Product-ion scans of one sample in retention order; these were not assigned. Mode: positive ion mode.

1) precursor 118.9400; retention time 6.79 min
91.0545/100
72.9375/10
57.0705/4
97.0081/4
90.9477/4
100.1123/4
102.0133/3

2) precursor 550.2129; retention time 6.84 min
239.0938/100
221.0838/96
225.0429/59
149.0442/55
299.0606/44
167.0553/32
73.0473/27
227.0224/24
281.0516/22
291.6915/8
240.0966/7
113.9411/6
355.9707/5
254.7348/5

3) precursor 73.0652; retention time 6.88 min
73.0652/100
55.0549/25
53.4193/11
66.1978/10

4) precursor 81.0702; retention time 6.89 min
81.0702/100
79.0547/74

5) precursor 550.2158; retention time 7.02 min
239.0941/100
221.0838/98
149.0445/65
225.0420/64
299.0606/41
227.0212/29
167.0550/28
73.0474/23
281.0498/18
222.0858/11
240.0968/10
226.0428/7
91.0571/6
229.0005/4

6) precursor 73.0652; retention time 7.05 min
73.0653/100
55.0549/53
56.0502/14
51.2971/7

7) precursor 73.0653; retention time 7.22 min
73.0653/100
55.0549/18
56.0501/9
53.4116/7
53.0028/6
51.3327/6
53.3417/5

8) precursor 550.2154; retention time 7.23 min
221.0838/100
239.0941/92
225.0422/73
149.0448/61
299.0608/39
167.0552/30
227.0214/26
281.0506/21
73.0473/20
240.0971/7
222.0854/7
295.1030/6
91.0579/6
226.0427/5

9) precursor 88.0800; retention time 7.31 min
88.0761/100
72.0448/14
70.0658/12
65.9775/5
52.9607/4

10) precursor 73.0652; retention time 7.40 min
73.0653/100
55.0548/33
56.0502/14
53.4142/7
55.0855/7
57.6308/6
50.8910/6

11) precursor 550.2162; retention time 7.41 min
221.0839/100
239.0944/78
225.0422/58
149.0445/54
299.0607/42
167.0551/34
73.0475/27
227.0220/26
281.0524/24
222.0847/7
91.0578/5
240.0959/5
455.7380/5
150.0436/4

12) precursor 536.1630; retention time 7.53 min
299.0610/100
149.0445/71
281.0510/43
195.1014/34
73.0472/18
344.9743/16
167.0549/12
239.0946/11
447.0103/10
221.0833/10
135.1165/9
490.8379/9
139.0962/8
436.4203/8

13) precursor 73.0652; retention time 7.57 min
73.0653/100
55.0549/19
56.0502/8
68.5038/7
52.7214/6

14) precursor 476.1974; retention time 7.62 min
149.0444/100
225.0421/97
239.0944/91
221.0835/70
299.0605/68
167.0553/46
227.0220/33
73.0473/32
281.0516/29
300.0616/12
295.1058/9
455.7753/8
226.0427/6
339.2057/6

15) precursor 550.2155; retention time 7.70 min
221.0837/100
239.0941/93
225.0423/74
149.0444/68
299.0606/47
167.0552/33
227.0215/26
73.0473/25
281.0500/20
222.0857/16
240.0954/14
91.0576/12
295.1024/11
229.0022/5

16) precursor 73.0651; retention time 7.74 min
73.0654/100
55.0549/27
56.0502/14
50.6399/6
50.7615/6
51.9430/6
53.4180/5
51.0237/5

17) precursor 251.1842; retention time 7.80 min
149.0229/100
59.0498/43
101.0597/29
121.0284/15
139.0388/14
98.9844/10
161.9971/10
225.0425/4
95.0858/4
177.0547/4
123.0804/4
133.1011/4
137.0952/4
81.0703/4

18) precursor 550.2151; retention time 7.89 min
239.0939/100
221.0838/95
225.0424/64
299.0607/45
149.0446/41
167.0552/27
227.0209/25
73.0473/25
281.0506/19
222.0863/5
229.0004/5
240.0959/4
295.1017/4
439.7696/4

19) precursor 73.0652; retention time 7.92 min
73.0652/100
62.9651/19
51.5005/13
50.8633/13

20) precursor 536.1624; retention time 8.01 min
299.0606/100
149.0443/57
281.0498/52
167.0551/25
73.0473/15
300.0623/15
344.9755/13
225.0435/10
221.0842/10
239.0956/8
396.3457/7
91.0577/7
299.2948/7
102.0192/7

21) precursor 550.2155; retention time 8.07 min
221.0839/100
239.0941/99
225.0423/71
149.0445/54
299.0610/37
167.0551/29
227.0214/25
281.0501/24
73.0474/19
91.0578/13
240.0956/10
222.0857/6
184.0735/6
226.0437/6

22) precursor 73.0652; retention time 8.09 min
73.0653/100
55.0549/15
56.0501/11
52.8846/7
63.9372/7
54.2010/7
62.4799/7
53.3665/7

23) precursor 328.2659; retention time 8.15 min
98.9844/100
75.0266/32
268.2622/15
93.0369/9
304.2295/8
117.0730/8

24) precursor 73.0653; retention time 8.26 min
73.0653/100
55.0548/17
56.0499/11
57.0342/7
71.0580/7
60.3584/7
50.5887/6

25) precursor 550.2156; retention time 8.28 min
221.0836/100
239.0943/98
225.0424/73
149.0445/64
299.0602/47
227.0210/31
167.0549/27
281.0503/24
73.0473/21
295.1038/13
240.0961/11
222.0858/10
91.0576/9
226.0439/8

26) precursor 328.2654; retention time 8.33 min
98.9844/100
75.0266/73
93.0370/25
117.0731/12
304.2293/12
286.2193/9
114.0915/3

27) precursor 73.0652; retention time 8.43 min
73.0653/100
56.0501/13
53.0029/7
55.0550/7
60.5519/6

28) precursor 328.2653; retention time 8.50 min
75.0265/100
98.9843/70
93.0369/33
117.0729/19
304.2289/15
286.2199/10

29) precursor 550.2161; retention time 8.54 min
239.0942/100
221.0836/98
225.0423/75
149.0443/53
299.0608/39
73.0473/28
227.0221/24
167.0556/21
281.0503/21
240.0944/14
222.0853/6
209.0109/6
511.3864/5
226.0439/5

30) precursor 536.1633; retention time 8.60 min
299.0603/100
281.0506/50
149.0445/50
184.0736/42
104.1074/27
344.9752/24
73.0472/15
239.0948/13
300.0614/12
167.0557/11
148.8140/8
512.5200/7
87.0961/5

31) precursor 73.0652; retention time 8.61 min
73.0653/100
52.2551/19
60.2650/19

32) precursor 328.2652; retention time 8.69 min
75.0265/100
98.9843/35
93.0369/32
117.0729/20
304.2288/19
286.2177/10

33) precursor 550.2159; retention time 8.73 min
221.0836/100
239.0939/94
149.0443/68
225.0417/60
299.0599/42
227.0206/29
167.0549/28
73.0473/22
222.0852/17
281.0509/14
91.0577/7
226.0423/7
240.0959/6
295.1016/6

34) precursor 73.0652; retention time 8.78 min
73.0652/100
56.0501/16

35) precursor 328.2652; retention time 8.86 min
75.0266/100
93.0369/33
98.9844/31
117.0730/21
304.2292/17
286.2181/11

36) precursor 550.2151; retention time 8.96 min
239.0942/100
221.0837/73
149.0445/59
225.0419/57
299.0594/32
167.0549/28
73.0473/21
227.0211/21
281.0503/14
295.1030/14
240.0950/13
222.0853/6
91.0579/5
226.0440/4

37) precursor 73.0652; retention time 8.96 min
73.0652/100
59.4495/12
70.9444/11
60.2659/11
55.0550/9
66.4376/9
54.2504/9
62.7043/8

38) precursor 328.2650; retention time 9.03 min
75.0266/100
98.9844/38
93.0369/32
117.0730/20
304.2292/19
286.2191/12
76.0261/4

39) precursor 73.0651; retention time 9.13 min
73.0653/100
55.0550/9
70.1439/9
57.0344/8
64.4410/7
63.9182/7
71.0489/7
55.0174/7

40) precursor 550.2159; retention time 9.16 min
239.0944/100
221.0839/98
149.0444/65
299.0611/62
225.0426/61
227.0224/29
281.0511/25
167.0558/23
73.0473/21
226.0440/10
222.0857/9
455.7754/7
300.0613/6
240.0956/6

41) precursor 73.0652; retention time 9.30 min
73.0653/100
60.2654/14
56.0501/12
69.2553/12
54.7115/11
63.4958/10

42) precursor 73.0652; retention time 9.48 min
73.0652/100
56.0500/15

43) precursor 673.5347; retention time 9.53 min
75.0266/100
117.0729/37
304.2286/27
93.0369/24
286.2198/12
328.2666/11
309.2887/3
496.7899/3

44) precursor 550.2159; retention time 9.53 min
239.0938/100
221.0837/94
225.0423/59
149.0441/54
299.0614/33
281.0529/27
240.0964/17
167.0556/15
227.0220/15
73.0474/14
222.0854/11
216.1925/7
207.0309/7
102.9470/6

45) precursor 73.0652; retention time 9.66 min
73.0653/100
55.0549/15
53.4114/11
67.8683/10
60.7943/10
65.4619/9
56.0500/9

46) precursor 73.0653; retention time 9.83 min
73.0654/100
65.1290/15

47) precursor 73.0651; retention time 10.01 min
73.0653/100
63.8478/21
60.2646/18
55.0549/18
63.1927/17
61.9363/16
53.4164/16
51.9142/15

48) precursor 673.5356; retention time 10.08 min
75.0266/100
117.0730/44
93.0369/29
304.2287/23
286.2182/14
328.2638/10

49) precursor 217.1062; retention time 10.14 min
217.1052/100
155.0700/94
173.0802/72
69.0704/39
111.0441/38
111.1171/35
101.0596/7
129.0699/7
83.0495/6
129.0549/5
89.0599/5
55.0549/4
130.0633/4
176.0665/4

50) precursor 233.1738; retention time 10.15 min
217.1062/100
173.0803/46
155.0698/14
111.0445/9
72.9203/6
97.0580/6
69.0928/5
63.8955/5

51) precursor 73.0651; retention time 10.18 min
73.0654/100
58.6049/12
69.3204/11
64.4658/11
63.3068/10
69.8433/9
55.2676/9
52.4462/9

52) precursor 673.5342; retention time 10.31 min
75.0266/100
117.0730/37
93.0369/32
304.2295/24
286.2195/11
328.2654/5

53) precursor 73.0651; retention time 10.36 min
73.0654/100
50.6382/14
69.8932/14
58.1010/13

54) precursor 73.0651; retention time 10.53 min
73.0652/100
53.9378/20
56.0503/20

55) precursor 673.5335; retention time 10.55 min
75.0266/100
117.0730/40
93.0369/28
304.2290/24
286.2188/16
328.2642/11
360.2372/4

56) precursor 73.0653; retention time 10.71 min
73.0652/100
68.1372/17
50.6401/14
61.8824/13

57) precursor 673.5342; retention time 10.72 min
75.0265/100
117.0729/36
93.0369/28
304.2291/21
286.2185/15
328.2647/11

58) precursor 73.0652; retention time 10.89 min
73.0654/100
70.2822/21
63.9818/19

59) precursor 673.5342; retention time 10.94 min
75.0265/100
117.0729/40
304.2292/20
93.0368/20
267.1220/15
328.2649/12
286.2183/11
323.1834/9
471.2310/5

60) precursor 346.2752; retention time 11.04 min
75.0266/100
304.2292/45
286.2187/45
93.0369/25
117.0729/18
287.2214/6
305.2321/6
242.2290/5
230.2110/4

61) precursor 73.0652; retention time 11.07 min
73.0653/100
50.6393/24
56.7878/18
56.3791/16
66.4215/16
50.9791/15

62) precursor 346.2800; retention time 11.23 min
75.0266/100
304.2292/79
286.2188/52
93.0369/30
117.0730/29
305.2318/13
287.2212/9
230.2106/5
76.0261/3

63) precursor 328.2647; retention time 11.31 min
75.0266/100
93.0369/35
117.0730/19
304.2290/18
98.9843/16
286.2195/9

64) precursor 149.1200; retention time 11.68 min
73.0654/100
121.0283/75
59.0498/48
93.0342/4

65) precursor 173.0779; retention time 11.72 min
173.0780/100
131.0852/13
100.1123/7
90.0248/6
113.9384/6
136.1513/6
90.0193/5
99.8563/5

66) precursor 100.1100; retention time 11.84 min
83.0860/100
100.1122/83
59.0608/74
55.0548/47

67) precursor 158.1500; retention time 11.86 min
158.1535/100
102.0915/32
138.8194/5
89.0399/5
103.9490/5
72.9202/4
50.0067/4

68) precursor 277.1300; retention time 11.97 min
157.0492/100
129.0180/18
115.0392/17
105.0175/4
133.0495/4
60.0799/3
90.0235/3

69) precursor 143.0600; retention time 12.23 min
143.0633/100
69.0453/51
75.0265/19
106.1412/5
115.8686/5
50.0050/4

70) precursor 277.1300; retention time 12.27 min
157.0489/100
115.0391/19
129.0180/15
133.0495/7
158.0528/5
90.0272/5
139.0023/4
175.8461/4
105.0185/4
113.9390/3
72.9865/3

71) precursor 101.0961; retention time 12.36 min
59.0609/100
58.0658/22
74.0972/18
72.9202/15

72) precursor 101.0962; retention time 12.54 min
59.0609/100
65.0432/19
63.5011/16
53.9601/15

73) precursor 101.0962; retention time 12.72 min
59.0610/100
74.0969/27
58.0657/27
96.3804/16
99.2432/15
70.2694/15
67.7303/13
63.1110/13
73.1559/12

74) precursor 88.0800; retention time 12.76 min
70.0656/100
72.1335/38
52.8738/33

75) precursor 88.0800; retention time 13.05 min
70.0656/100
72.0453/23
70.9087/23

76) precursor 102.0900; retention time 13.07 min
102.0914/100
74.0969/42
58.0657/14

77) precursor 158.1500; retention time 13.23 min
158.1537/100
102.0915/22
113.9369/7
128.0134/6
88.9547/5
90.0282/5
61.9873/5

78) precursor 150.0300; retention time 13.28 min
150.0262/100
73.0653/55
59.0497/28
93.0701/9

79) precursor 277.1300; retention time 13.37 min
157.0492/100
129.0181/24
115.0393/21
133.0497/6
139.0022/5
158.0526/5
163.9967/5
114.0911/5
128.9631/4
147.0684/4
232.8185/4
102.0792/4

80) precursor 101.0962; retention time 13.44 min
59.0610/100
70.9650/8
74.0966/8
70.8982/7

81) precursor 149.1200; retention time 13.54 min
73.0652/100
121.0283/70
59.0497/51
65.0392/6

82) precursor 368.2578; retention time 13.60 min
338.3397/100
339.3427/24
368.2576/22
360.3218/14
328.2662/13
346.2769/11
301.1423/5

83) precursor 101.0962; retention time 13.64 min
59.0610/100
93.0348/9
73.4397/8
56.2112/7
61.9993/7
52.7206/6

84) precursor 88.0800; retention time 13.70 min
88.0760/100
70.0656/24
72.0450/8
60.0813/8
61.9557/4

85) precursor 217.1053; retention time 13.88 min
217.1042/100
155.0699/33
173.0805/32
69.0702/20
111.1171/14
111.0440/13
83.0492/4
55.0548/3
101.0592/2
129.0687/2
89.0599/2
111.9031/2
115.8780/2
186.9605/2

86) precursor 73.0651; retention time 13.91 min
73.0652/100
70.5038/12
55.6844/10
56.0504/10
58.2710/10
64.2262/10

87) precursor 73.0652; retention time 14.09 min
73.0651/100
63.8134/17
50.4684/17
55.9765/16

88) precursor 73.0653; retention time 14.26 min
73.0653/100
55.0548/18
56.0501/15
64.6638/9
63.2595/8

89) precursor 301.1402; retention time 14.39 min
236.8772/100
254.8876/58
218.8674/42
208.8821/36
206.8879/32
237.9086/22
226.8936/18
301.1405/17
219.8980/16
224.8973/13
255.8822/8
237.8768/6
113.9632/6
188.8773/4

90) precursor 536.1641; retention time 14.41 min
299.0607/100
149.0444/61
281.0494/49
167.0553/38
73.0473/30
300.0630/24
344.9749/16
221.0836/14
225.0436/10
174.1299/7
73.0645/5

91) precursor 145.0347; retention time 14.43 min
122.0192/100
103.9559/43
121.9661/36
104.0089/25
100.1123/25
126.9718/20
85.9459/10
62.9297/8
113.9641/5
67.9353/4

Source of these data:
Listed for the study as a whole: Bacteria, Fungi
Mass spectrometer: Q Exactive Plus
Study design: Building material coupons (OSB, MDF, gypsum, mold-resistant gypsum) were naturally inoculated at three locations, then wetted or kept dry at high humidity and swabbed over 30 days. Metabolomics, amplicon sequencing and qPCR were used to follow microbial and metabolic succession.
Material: building material coupon swab
Setting: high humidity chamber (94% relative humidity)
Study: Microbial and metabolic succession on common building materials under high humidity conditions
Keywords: metabolomics, built environment
MassIVE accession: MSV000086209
